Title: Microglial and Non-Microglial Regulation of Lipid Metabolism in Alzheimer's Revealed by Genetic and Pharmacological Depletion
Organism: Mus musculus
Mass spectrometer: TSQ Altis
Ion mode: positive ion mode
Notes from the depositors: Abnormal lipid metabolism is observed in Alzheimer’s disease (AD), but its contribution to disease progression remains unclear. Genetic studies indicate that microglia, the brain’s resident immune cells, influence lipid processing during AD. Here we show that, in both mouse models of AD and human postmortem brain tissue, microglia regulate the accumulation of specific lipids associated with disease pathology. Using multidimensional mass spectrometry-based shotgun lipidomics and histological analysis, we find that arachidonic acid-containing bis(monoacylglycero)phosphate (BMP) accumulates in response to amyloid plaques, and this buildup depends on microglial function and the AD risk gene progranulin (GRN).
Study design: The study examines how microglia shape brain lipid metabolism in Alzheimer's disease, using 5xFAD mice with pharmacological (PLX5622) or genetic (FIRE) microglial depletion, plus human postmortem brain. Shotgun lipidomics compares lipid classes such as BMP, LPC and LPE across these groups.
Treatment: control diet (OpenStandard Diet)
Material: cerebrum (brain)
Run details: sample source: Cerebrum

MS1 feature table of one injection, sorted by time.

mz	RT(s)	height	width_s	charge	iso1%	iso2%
960.7	379	2.9e5	25	-	-	-
903.4	379	2.4e5	15	-	-	-
954.0	379	2.3e5	18	-	-	-
730.6	380	7.2e5	30	-	-	-
717.4	380	3.2e5	21	-	-	-
846.3	380	2.8e5	5	-	-	-
852.9	380	2.8e5	12	-	-	-
904.9	380	2.4e5	7	-	-	-
888.1	380	2.3e5	14	-	-	-
920.7	380	2.3e5	30	-	-	-
636.8	380	2.0e5	8	-	-	-
962.6	381	2.8e5	30	-	-	-
930.6	381	2.5e5	7	-	-	-
996.4	381	2.2e5	8	-	-	-
892.8	381	2.2e5	6	-	-	-
900.1	381	2.0e5	6	-	-	-
870.7	382	5.6e5	6	-	-	-
613.7	382	4.4e5	6	-	-	-
933.4	382	3.1e5	8	-	-	-
985.0	382	2.0e5	11	-	-	-
677.5	382	4.5e5	7	-	-	-
939.4	382	4.4e5	4	-	-	-
938.5	382	3.1e5	11	-	-	-
647.1	382	2.6e5	14	-	-	-
973.0	382	2.4e5	19	-	-	-
749.5	383	9.4e5	6	-	-	-
852.1	383	2.3e5	7	-	-	-
923.4	383	2.1e5	15	-	-	-
712.0	383	2.0e5	5	-	-	-
600.7	384	3.6e5	6	-	-	-
853.5	384	2.8e5	6	-	-	-
949.2	384	2.1e5	12	-	-	-
675.7	385	3.6e5	16	-	-	-
981.7	385	2.9e5	27	-	-	-
867.6	385	2.7e5	31	-	-	-
727.5	385	2.7e5	43	-	-	-
703.9	385	2.2e5	5	-	-	-
977.5	385	2.0e5	10	-	-	-
934.4	385	2.0e5	10	-	-	-
981.2	386	3.9e5	8	-	-	-
663.0	386	3.2e5	13	-	-	-
998.3	386	2.7e5	14	-	-	-
652.6	386	2.5e5	10	-	-	-
902.9	386	2.1e5	13	-	-	-
704.8	386	5.4e5	3	-	-	-
903.7	386	3.5e5	6	-	-	-
980.3	386	2.8e5	8	-	-	-
958.3	386	2.1e5	13	-	-	-
641.1	387	3.8e5	5	-	-	-
641.9	387	3.4e5	3	-	-	-
990.9	387	2.5e5	25	1	95	-
956.6	388	3.9e5	3	1	49	-
668.5	388	3.6e5	3	-	-	-
721.9	388	3.5e5	7	-	-	-
667.5	388	3.0e5	12	-	-	-
710.1	388	2.7e5	10	-	-	-
942.2	388	2.5e5	19	-	-	-
726.8	388	2.4e5	10	-	-	-
831.2	388	2.3e5	10	-	-	-
971.6	388	2.2e5	6	-	-	-
908.6	388	2.1e5	14	-	-	-
868.9	389	3.9e5	18	-	-	-
826.9	389	3.3e5	6	-	-	-
994.3	389	3.3e5	6	-	-	-
872.1	389	2.8e5	5	-	-	-
908.0	389	2.7e5	10	-	-	-
924.5	389	2.3e5	41	-	-	-
954.5	389	2.0e5	6	-	-	-
677.8	390	3.0e5	9	-	-	-
939.8	390	2.7e5	18	-	-	-
967.8	390	2.5e5	28	-	-	-
893.5	390	2.3e5	19	-	-	-
892.6	390	2.2e5	10	-	-	-
844.0	390	2.4e5	16	-	-	-
641.5	390	2.1e5	21	-	-	-
719.6	391	5.0e5	14	-	-	-
931.5	391	3.6e5	14	-	-	-
906.8	391	2.7e5	20	-	-	-
985.0	391	2.2e5	8	-	-	-
859.1	391	2.2e5	8	-	-	-
983.3	391	2.1e5	14	-	-	-
675.3	392	5.2e5	16	-	-	-
947.9	392	2.3e5	32	-	-	-
637.1	393	3.5e5	4	-	-	-
903.4	393	2.6e5	10	-	-	-
871.3	393	2.3e5	14	-	-	-
622.0	393	2.2e5	7	-	-	-
639.0	393	2.1e5	7	-	-	-
636.2	393	2.0e5	19	-	-	-
876.2	393	2.0e5	16	-	-	-
870.7	394	6.8e5	7	-	-	-
687.8	394	3.5e5	6	-	-	-
623.1	394	3.1e5	14	-	-	-
853.0	394	2.2e5	6	-	-	-
897.0	394	2.2e5	12	-	-	-
621.4	394	4.0e5	16	-	-	-
828.2	394	3.8e5	7	-	-	-
968.6	394	3.1e5	27	-	-	-
898.0	394	2.9e5	14	-	-	-
922.4	394	2.3e5	15	-	-	-
960.2	394	2.1e5	15	-	-	-
677.1	394	2.1e5	20	-	-	-
957.0	394	2.1e5	17	-	-	-
894.3	394	2.1e5	16	-	-	-
927.1	394	2.0e5	17	-	-	-
897.6	395	7.9e5	4	-	-	-
643.5	395	3.9e5	28	-	-	-
662.0	395	2.2e5	7	-	-	-
667.3	395	2.0e5	32	-	-	-
710.6	396	4.8e5	18	1	71	-
974.4	396	3.2e5	12	-	-	-
930.0	396	2.7e5	8	-	-	-
994.7	396	2.6e5	6	1	94	-
974.8	396	2.4e5	23	-	-	-
713.1	396	2.0e5	12	-	-	-
944.9	397	3.6e5	14	-	-	-
927.4	397	2.5e5	10	-	-	-
924.8	397	2.0e5	7	-	-	-
977.7	397	2.0e5	22	-	-	-
671.3	398	3.2e5	6	-	-	-
852.2	398	2.6e5	8	-	-	-
892.3	398	2.5e5	4	-	-	-
984.8	398	2.5e5	18	-	-	-
878.2	398	2.4e5	6	-	-	-
747.9	398	2.2e5	7	-	-	-
648.5	398	5.0e5	4	-	-	-
830.3	398	4.3e5	7	-	-	-
715.3	398	3.6e5	5	-	-	-
904.4	398	2.6e5	9	-	-	-
703.2	398	2.3e5	6	-	-	-
862.2	398	2.3e5	12	-	-	-
942.7	399	3.1e5	14	-	-	-
874.6	400	4.2e5	20	-	-	-
650.6	400	4.1e5	10	-	-	-
936.7	400	2.3e5	10	-	-	-
902.9	401	4.6e5	6	-	-	-
611.5	402	4.6e5	6	-	-	-
728.0	402	4.2e5	6	-	-	-
908.8	402	4.0e5	9	-	-	-
871.9	402	2.5e5	7	-	-	-
600.4	402	6.7e5	8	-	-	-
864.9	402	2.7e5	4	-	-	-
712.5	403	4.0e5	23	-	-	-
639.4	403	2.8e5	25	-	-	-
976.1	403	2.0e5	7	-	-	-
860.6	404	6.9e5	5	-	-	-
658.5	404	5.2e5	3	-	-	-
947.6	404	3.4e5	9	-	-	-
929.7	404	3.1e5	13	1	75	-
878.6	404	3.0e5	34	-	-	-
716.9	404	2.7e5	9	-	-	-
905.2	404	2.3e5	17	-	-	-
954.1	404	2.3e5	22	-	-	-
939.5	404	2.1e5	10	-	-	-
686.1	404	2.0e5	7	-	-	-
704.4	405	4.3e5	6	-	-	-
861.1	405	2.9e5	9	-	-	-
876.7	405	2.7e5	33	-	-	-
973.4	405	2.2e5	13	-	-	-
997.5	405	2.0e5	13	-	-	-
979.2	406	2.2e5	16	-	-	-
652.5	406	3.7e5	9	-	-	-
671.9	406	2.7e5	7	-	-	-
880.2	406	2.2e5	30	-	-	-
609.3	406	2.0e5	19	-	-	-
729.2	406	2.0e5	9	-	-	-
858.0	407	3.1e5	7	-	-	-
896.6	407	3.0e5	18	-	-	-
867.1	407	2.2e5	14	-	-	-
904.4	407	2.1e5	7	-	-	-
984.2	407	2.0e5	6	-	-	-
843.8	408	3.5e5	8	-	-	-
824.2	408	2.8e5	5	-	-	-
953.1	408	2.4e5	14	-	-	-
996.0	408	2.0e5	23	-	-	-
707.5	409	3.9e5	39	-	-	-
826.9	409	3.5e5	17	-	-	-
880.9	409	2.2e5	12	-	-	-
698.2	409	2.1e5	10	-	-	-
720.6	410	5.2e5	4	-	-	-
944.1	410	2.8e5	10	-	-	-
686.6	410	2.6e5	45	-	-	-
910.2	410	2.0e5	11	-	-	-
672.7	410	5.2e5	6	-	-	-
619.5	410	2.6e5	19	-	-	-
920.1	410	2.3e5	6	-	-	-
954.7	410	2.1e5	12	-	-	-
937.2	410	2.1e5	14	-	-	-
994.0	410	2.0e5	5	-	-	-
894.0	411	3.5e5	12	-	-	-
778.0	411	3.5e5	12	-	-	-
862.4	411	2.6e5	6	-	-	-
723.3	412	4.8e5	6	-	-	-
664.2	412	4.1e5	4	-	-	-
913.0	412	2.3e5	6	-	-	-
886.2	413	5.1e5	5	-	-	-
691.8	413	2.2e5	7	-	-	-
710.7	414	3.9e5	5	-	-	-
934.2	414	2.3e5	8	-	-	-
715.3	414	3.7e5	7	-	-	-
